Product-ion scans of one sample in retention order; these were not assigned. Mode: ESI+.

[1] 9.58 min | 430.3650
mz:
87.0492,101.1077,311.2942,312.2932,312.3053
norm. int.:
56,98,999,173,235

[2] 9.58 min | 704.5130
mz:
234.2317,239.2454,295.2875,307.9777,313.2779,357.9769,369.1625,529.0551,563.4932,563.5151,564.5127,565.5129,568.0408,606.8583,614.3855,619.1996,622.9801,659.2565
norm. int.:
97,74,45,43,77,41,43,41,374,999,167,41,47,54,41,45,102,41

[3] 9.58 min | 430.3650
mz:
311.2957,312.2915,312.3039
norm. int.:
999,102,155

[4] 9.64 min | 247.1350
mz:
67.0532,81.0726,91.0540,91.0591,95.0871,107.0652,109.0770,124.0860,125.0740,135.1192,147.0142,148.0848,165.0236
norm. int.:
54,57,60,132,96,66,57,999,54,132,54,243,72

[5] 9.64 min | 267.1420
mz:
80.9703,80.9761,81.0670,84.0450,95.0850,98.9855,98.9915,108.0785,109.0976,109.1033,149.0813,166.0795,175.0959,198.1015,226.1563
norm. int.:
56,70,82,65,101,999,512,51,51,68,59,293,87,56,51

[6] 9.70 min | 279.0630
mz:
149.0246,173.0543,201.0458,202.0506
norm. int.:
44,89,999,101

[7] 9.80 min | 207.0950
mz:
84.9593,84.9646,98.9660,124.0863,148.0932
norm. int.:
999,434,93,99,118

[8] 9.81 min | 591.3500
mz:
98.0849,109.0316,305.2507,319.2241,321.2352,444.9728,445.9662,475.3307
norm. int.:
594,648,891,999,567,567,621,513

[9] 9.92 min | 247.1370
mz:
66.0380,107.0593,109.0119,124.0830,124.0904,147.0517,154.9970,231.0936
norm. int.:
43,107,45,365,999,56,43,49

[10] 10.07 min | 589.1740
mz:
97.0630,356.1091,401.1888,448.8800,579.6406
norm. int.:
692,922,922,807,999

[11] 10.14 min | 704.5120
mz:
151.1549,184.0769,242.0970,283.2899,313.2688,325.2678,357.1512,371.7231,386.9928,411.0831,420.1767,489.1197,497.0761,563.5016,563.5319,564.5097,573.4209,601.8627
norm. int.:
117,68,60,154,104,99,102,55,68,55,120,65,63,999,352,678,73,65

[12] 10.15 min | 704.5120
mz:
121.1050,268.8194,282.2807,563.4843,563.5038,564.5062,564.5413,575.2198,624.3148,658.0725
norm. int.:
52,42,136,249,999,569,75,112,42,65

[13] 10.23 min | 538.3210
mz:
150.0846,222.1048,238.8380,279.2209,285.1848,301.9572,373.9769,378.3645,396.9289,449.6715,456.4766,457.1039,458.1410,463.1220,497.1903
norm. int.:
487,439,487,609,463,512,487,487,585,560,634,463,463,780,999

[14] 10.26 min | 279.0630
mz:
201.0461,202.0521
norm. int.:
999,133

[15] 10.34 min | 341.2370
mz:
115.0516,169.0253,194.0389,233.0238,300.1419,301.0790,301.0932,301.1777,301.2052
norm. int.:
176,190,203,122,122,999,159,250,250

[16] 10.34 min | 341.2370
mz:
137.0650,145.0993,173.0347,173.0819,182.9982,189.9321,191.0990,210.0475,239.1090,259.0479,273.1103,281.0622,283.0241,301.0611,301.0762,301.1319,301.2172,313.1356
norm. int.:
437,490,331,357,291,795,357,265,318,530,331,318,318,775,999,318,305,344

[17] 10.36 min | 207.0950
mz:
84.9603,98.9624,124.0910,124.9653,148.0894,165.1190
norm. int.:
999,133,59,132,133,105

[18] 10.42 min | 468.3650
mz:
89.0584,89.0686,133.0865,133.0946,134.0862,135.9067,177.1118,177.1266,233.1896,239.1494,283.1484,283.1714,283.1862,284.1801,349.2451,367.1573,389.1934,451.2738
norm. int.:
288,175,999,192,51,46,152,85,62,67,64,195,80,51,51,62,54,49

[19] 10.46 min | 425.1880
mz:
80.9467,95.0830,133.0849,138.0449,251.1664,266.2849,268.1779,281.1398,302.9355,309.1166,309.1341,327.1423,343.1445,365.1777,365.1966,366.1962,385.1855,405.2727
norm. int.:
122,93,147,122,118,84,189,269,88,80,156,139,143,137,999,282,84,88

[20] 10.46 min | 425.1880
mz:
100.9789,158.0150,173.0280,217.0508,218.0418,235.0570,241.0730,281.1344,282.1412,305.1756,309.1454,327.1576,365.1928,365.2068,366.2017,375.0516,383.2105,385.1871
norm. int.:
85,71,100,93,78,78,132,235,132,78,85,117,999,299,142,82,75,100

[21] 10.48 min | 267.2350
mz:
67.0493,81.0714,95.0841,96.0937,98.9594,98.9861,101.9500,113.9843,139.0051,161.0676,184.8897,197.1187,222.1107,238.0866,238.1092
norm. int.:
51,70,124,44,46,999,53,78,46,90,49,78,82,46,172

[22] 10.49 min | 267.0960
mz:
67.0547,71.0781,81.0657,81.0751,93.0718,95.0859,97.0745,98.9853,119.0853,137.0622,150.9092,157.8956,179.0402,179.9759,226.2233,227.1983,239.1289,251.1602
norm. int.:
92,76,73,147,122,147,89,999,64,101,67,141,101,64,95,168,98,67

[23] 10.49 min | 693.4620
mz:
239.0346,279.1951,337.2478,422.9936,457.0072,508.7745,518.7674,547.5974,552.5080,592.6901,625.2241,676.2584,677.3987
norm. int.:
477,500,590,454,431,500,999,477,590,431,409,409,658

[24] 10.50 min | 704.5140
mz:
305.2514,414.8757,474.2448,563.5032,564.4899,564.5089,565.5325
norm. int.:
41,40,43,999,110,279,47

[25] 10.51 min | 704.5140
mz:
436.2845,531.6852,563.5019,563.5214,564.5085
norm. int.:
94,44,999,303,366

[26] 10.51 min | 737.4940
mz:
289.1080,374.7522,398.7862,414.3557,522.6362,560.8916,650.1163,665.1842,695.4603,737.5049
norm. int.:
92,26,54,26,26,28,29,26,28,999

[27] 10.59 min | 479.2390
mz:
141.0409,156.0497,156.0591,156.0667,157.0589,157.0664,157.0742,183.0885,206.0328,317.1557,317.1730,318.1639,319.1635,319.1795,367.1375
norm. int.:
80,210,134,112,91,90,77,58,83,190,56,999,77,95,310

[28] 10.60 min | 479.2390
mz:
155.0183,156.0552,157.0523,157.0634,158.0638,183.0823,205.0338,206.0310,207.0433,220.8768,317.1544,318.1606,319.1653,320.1777,367.1341,367.1499,368.1502,417.2970
norm. int.:
129,315,69,191,84,82,73,75,80,53,327,999,140,58,240,259,280,51

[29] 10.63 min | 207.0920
mz:
83.0643,84.9606,98.9615,98.9675,108.9654,124.9611,124.9705,148.0751,148.0845,165.1094
norm. int.:
71,999,82,142,43,86,71,41,117,66

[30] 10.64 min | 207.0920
mz:
66.0343,83.0674,84.9613,91.0593,97.9541,97.9615,98.9619,98.9722,105.0784,124.0874,124.0952,124.9608,124.9701,129.0797,148.0913,165.1076
norm. int.:
89,85,999,44,87,121,176,56,42,161,138,104,305,52,352,67

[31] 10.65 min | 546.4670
mz:
137.1347,187.1448,247.2001,299.1466,328.0383,344.0138,347.0463,379.1317,379.1714,389.3548,423.1562,444.4025,460.8979,505.6787,510.4832,528.4586,528.4899
norm. int.:
93,88,88,103,118,157,98,98,98,294,88,93,122,88,215,113,999

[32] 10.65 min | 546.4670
mz:
100.1152,105.0718,123.1153,164.1444,185.1431,237.1839,253.8384,259.0769,298.8684,304.2769,320.9602,382.3507,486.5302,493.4847,505.9924,513.0991,528.4662,529.4711
norm. int.:
121,200,121,145,200,121,151,279,127,139,157,218,315,248,170,182,999,133

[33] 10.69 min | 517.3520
mz:
126.9772,206.0425,206.0504,216.9223,329.2281,350.1804,353.9581,389.2275,440.7985,497.2620
norm. int.:
724,687,587,655,689,930,999,689,724,758

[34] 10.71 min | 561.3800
mz:
203.0654,251.1574,277.0150,294.9633,343.2324,396.0662,417.1327,422.7646,438.9525,439.7122,515.2657,531.1224,561.3862
norm. int.:
68,87,90,68,94,75,102,98,105,68,109,102,999

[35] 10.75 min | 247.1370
mz:
80.0551,83.0602,105.0735,107.0664,118.0730,119.0876,124.0874,124.0964,125.0868,125.0958,137.0567,140.0614,148.0815,148.0891,149.8600,165.1194,191.0825,200.1171
norm. int.:
54,61,97,312,54,87,999,271,54,72,72,84,143,89,51,181,64,61

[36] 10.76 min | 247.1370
mz:
95.0467,107.0611,108.0680,110.0994,122.1031,124.0862,124.0953,148.0851,159.1208,165.1212,189.1152
norm. int.:
44,50,55,63,44,999,316,78,55,157,44

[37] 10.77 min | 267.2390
mz:
80.9687,95.0860,95.0922,98.9832,98.9925,114.9664,123.0623,151.0728,155.1105,156.8915,165.0882,209.1931,227.1993
norm. int.:
64,200,93,999,153,68,64,75,64,72,64,72,114

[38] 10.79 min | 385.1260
mz:
209.1109,230.9993,240.9479,241.1100,256.0447,273.0337,277.1870,287.1664,345.2120,349.3194,367.2185
norm. int.:
316,866,300,350,466,383,466,999,300,632,416

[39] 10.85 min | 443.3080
mz:
167.0395,174.9747,175.0357,207.0695,207.1252,217.0354,230.0243,242.9457,243.1064,245.1088,315.1894,320.7239,325.2989,331.0703,362.1738,388.2641,401.2166,408.1638
norm. int.:
532,553,510,510,766,638,425,425,425,425,425,446,425,446,532,638,999,659

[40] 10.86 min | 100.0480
mz:
58.0291,59.0340,69.0344,70.0319,70.0377,70.0657,71.0489,71.0545,82.0661,82.0709,98.0517,98.0621
norm. int.:
966,242,538,198,220,417,263,615,307,263,209,999

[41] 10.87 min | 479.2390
mz:
156.0573,157.0624,184.0878,205.0280,206.0335,206.0405,317.1549,318.1643,319.1635,319.1772,367.1405,368.1342,439.3057
norm. int.:
621,231,41,99,41,73,106,999,114,58,575,62,53

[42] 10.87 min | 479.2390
mz:
107.9707,156.0554,157.0623,184.0924,185.0994,205.0187,205.0328,268.0727,317.1573,317.1679,318.1653,319.1560,319.1698,367.1284,367.1450,368.1340,404.2413,439.2079
norm. int.:
60,999,667,237,81,62,194,54,80,153,995,80,188,240,473,54,68,54

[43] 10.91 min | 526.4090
mz:
89.0598,89.0654,133.0873,133.0949,134.0897,134.0968,165.9303,177.1094,183.1789,195.1246,221.1484,239.1406,240.1339,283.1709,284.1593,327.2039,328.2079,371.7994
norm. int.:
554,282,999,334,103,74,88,569,119,110,385,133,93,93,73,866,127,85

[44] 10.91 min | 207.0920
mz:
83.0580,83.0670,84.9609,97.9531,98.9594,98.9692,121.0683,124.0874,124.0959,124.9623,124.9747,125.9899,148.0839,148.0915,163.0972,165.1042
norm. int.:
106,57,999,95,134,103,77,266,67,161,41,119,56,157,60,46

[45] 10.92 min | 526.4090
mz:
89.0626,99.1124,133.0863,133.0976,134.0972,177.1093,177.1213,239.1487,283.1736,327.1917,327.2031,328.2071
norm. int.:
246,42,999,218,53,108,118,192,79,153,160,60

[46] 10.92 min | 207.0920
mz:
83.0568,83.0627,84.9590,84.9663,97.9527,98.9648,100.9614,124.0857,124.9654,124.9923,125.0891,148.0852,148.0938,149.0577,163.1515,165.1189,166.1162,190.1342
norm. int.:
45,150,999,229,98,507,49,174,203,49,45,238,223,57,89,98,70,51

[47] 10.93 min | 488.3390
mz:
124.0832,254.9556,306.1739,343.2093,366.7286,411.9797,416.1974,431.2195
norm. int.:
605,575,999,727,605,757,605,605

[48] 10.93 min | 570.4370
mz:
89.0544,89.0615,133.0845,133.0907,147.1184,177.1156,219.1301,221.1351,283.1789,291.2296,327.2624,332.8428,371.1676,371.2250,372.2422,373.1389,399.9277,488.9448
norm. int.:
105,251,999,461,70,435,63,61,134,49,54,61,54,620,144,99,52,61

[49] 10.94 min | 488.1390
mz:
107.0902,256.1789,279.9063,290.1234,308.9151,317.9324,373.8479,387.3787,479.0051,479.4915
norm. int.:
930,999,861,999,792,965,999,827,999,965

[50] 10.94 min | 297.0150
mz:
77.0424,81.0714,83.0884,97.1086,162.1324,207.0302,237.2229,248.9914,249.9904,255.0614,256.2583,256.2689,256.2834,265.0188,266.0214,281.0509,282.0518,282.0641
norm. int.:
79,134,99,97,170,136,99,627,133,159,120,87,185,910,187,999,222,133

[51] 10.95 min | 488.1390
mz:
216.1501,387.8354,478.1707
norm. int.:
541,999,868

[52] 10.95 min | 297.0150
mz:
79.0567,81.0681,95.0887,123.1158,145.1084,176.9936,177.0877,207.0311,211.2203,248.9841,248.9953,256.2574,256.2794,265.0138,265.0225,266.0275,281.0525,282.0478
norm. int.:
139,93,77,103,82,98,72,98,134,125,126,108,124,406,999,98,737,162

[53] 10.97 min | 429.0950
mz:
147.0678,157.0668,202.0320,203.0269,254.8412,298.9568,306.2276,314.2190,341.0204,389.1919
norm. int.:
775,530,510,408,387,612,387,999,367,387

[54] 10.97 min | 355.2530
mz:
107.0505,115.0640,138.0644,145.0744,151.0974,155.9783,164.8735,173.0761,210.8946,244.9949,254.8709,255.8611,255.8741,265.2557,266.9991,310.2343,337.1875,338.2033
norm. int.:
125,159,114,136,125,233,148,114,233,148,999,272,176,278,165,227,114,136

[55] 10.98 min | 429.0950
mz:
100.1138,131.0440,135.0779,187.0380,188.1084,216.0763,249.8931,251.0828,317.0992,333.2649,347.0239,347.0576,369.1894,389.2962,411.1851
norm. int.:
434,565,261,290,463,434,377,275,304,319,261,348,275,434,999

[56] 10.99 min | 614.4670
mz:
69.9857,89.0589,133.0856,133.0926,134.0886,177.1120,221.1444,249.1592,265.1522,274.1924,343.2279,358.8202,390.1837,415.0412,415.2445,415.2607,417.7676,523.3185
norm. int.:
59,327,999,316,92,145,179,56,56,73,75,67,78,64,141,185,84,56

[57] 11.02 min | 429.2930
mz:
207.0659,225.0099,226.1773,239.0166,284.8613,299.2256,330.2260,388.1938,389.2258
norm. int.:
878,636,696,545,757,606,757,999,606

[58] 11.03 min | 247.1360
mz:
91.0512,93.0695,107.0590,107.0653,124.0883,125.0899,125.0992,148.0879
norm. int.:
48,48,50,55,999,107,108,103

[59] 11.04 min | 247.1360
mz:
79.0545,83.0606,83.0693,93.0764,95.0837,97.0982,120.0852,124.0877,125.0814,125.0903,148.0831,163.0434,163.1017,165.1138,170.0586,207.0363,232.1831
norm. int.:
41,65,59,120,104,61,99,999,86,196,129,52,61,43,54,45,70

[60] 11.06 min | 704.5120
mz:
563.5032,563.5330,564.4937,564.5146,564.5342
norm. int.:
999,136,100,271,73

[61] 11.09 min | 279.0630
mz:
201.0462,202.0517
norm. int.:
999,105

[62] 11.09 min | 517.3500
mz:
198.8589,217.0801,289.1534,309.0218,319.1388,331.1840,353.0286,377.0623,418.2882,477.2279
norm. int.:
428,367,428,408,551,408,408,387,999,693

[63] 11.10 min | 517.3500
mz:
86.0980,91.0530,122.0999,151.1174,224.8826,276.9673,314.7623,315.2013,334.1125,343.9971,347.2260,351.0649,377.0385,384.9809,441.8314,482.2874,500.2508,507.5242
norm. int.:
301,289,361,289,241,313,253,999,313,265,253,241,229,301,241,229,253,241

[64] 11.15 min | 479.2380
mz:
156.0511,156.0615,157.0596,157.0676,205.0287,206.0332,222.1366,316.7963,317.1474,318.1636,319.1686,345.2344,366.1299,367.1372,367.1508,368.1310,368.1470,368.8945
norm. int.:
201,332,190,171,328,107,110,94,182,999,207,96,83,213,379,91,124,83

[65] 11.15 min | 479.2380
mz:
156.0499,156.0586,156.0656,157.0617,157.0695,170.1717,206.0497,254.9212,301.1609,317.1624,318.1623,319.1661,353.9350,367.1372,367.1593,371.1725,373.1222,422.3333
norm. int.:
425,719,301,298,210,125,516,137,141,254,999,332,137,149,157,117,145,125

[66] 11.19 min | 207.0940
mz:
66.0368,83.0632,84.9588,84.9629,97.9551,98.9614,105.0740,124.0879,124.9672,124.9725,133.0636,148.0860,148.0965,164.1084,165.1181,166.1006,192.1475,207.0938
norm. int.:
87,527,999,352,216,189,66,543,276,480,55,401,124,76,64,71,63,113

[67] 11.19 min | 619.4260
mz:
164.9333,290.1034,337.1913,338.1627,395.2172,421.1955,444.2841,519.1374,521.3387,584.9932,619.4286
norm. int.:
44,59,201,38,40,50,71,44,40,38,999

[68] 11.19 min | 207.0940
mz:
83.0572,83.0644,84.0433,84.9622,84.9687,97.9572,98.9594,98.9664,122.0937,124.0833,124.0912,124.9690,135.0487,148.0873,148.0933,149.0920,150.0699,166.1006
norm. int.:
267,72,173,999,130,291,123,149,96,494,354,361,66,149,117,63,76,102

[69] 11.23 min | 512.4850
mz:
133.0888,165.0224,196.8736,234.1370,242.9536,244.9988,256.2627,256.2732,257.2654,283.2559,283.2694,284.2708,284.2934,284.3022,349.1673,349.1993,371.1650,405.2808
norm. int.:
92,120,96,96,88,176,999,341,316,174,678,248,80,200,80,80,80,80

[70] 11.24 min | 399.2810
mz:
135.0804,191.0301,197.0402,213.0739,217.1009,238.0467,315.1570,363.1566,381.1961
norm. int.:
465,655,413,482,999,551,431,345,310

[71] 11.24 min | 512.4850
mz:
141.9964,235.1407,256.2622,257.2618,257.2765,259.1348,274.2734,283.2654,284.2618,284.2747,387.8237
norm. int.:
50,43,999,78,190,45,96,870,134,57,51

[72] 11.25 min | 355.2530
mz:
121.0761,137.0924,141.0590,165.1302,183.0346,193.0827,210.8884,211.8766,222.0520,223.0903,226.1238,232.0645,254.8440,254.8699,255.8664,266.1435,338.2565,345.8429
norm. int.:
453,154,154,248,205,205,376,154,154,205,214,171,171,999,205,171,188,171

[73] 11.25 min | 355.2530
mz:
80.9523,88.0230,96.0891,111.0069,137.0595,151.0765,163.0780,164.8739,165.8812,166.8893,192.1105,221.9055,225.1501,254.8623,254.8746,255.8680,271.2030,310.3138
norm. int.:
999,406,328,484,406,406,343,812,435,406,343,577,359,581,749,468,375,390

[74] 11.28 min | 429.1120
mz:
175.1496,196.8790,248.1718,277.1422,299.0957,347.0836,373.2025,411.3056,412.1238
norm. int.:
428,476,594,428,476,999,452,618,500

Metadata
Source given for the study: cover crops
Preparation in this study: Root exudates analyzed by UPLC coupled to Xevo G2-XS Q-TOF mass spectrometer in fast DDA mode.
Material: root exudate
Title: CoverCrop RootExudates LCMS/MS DDA
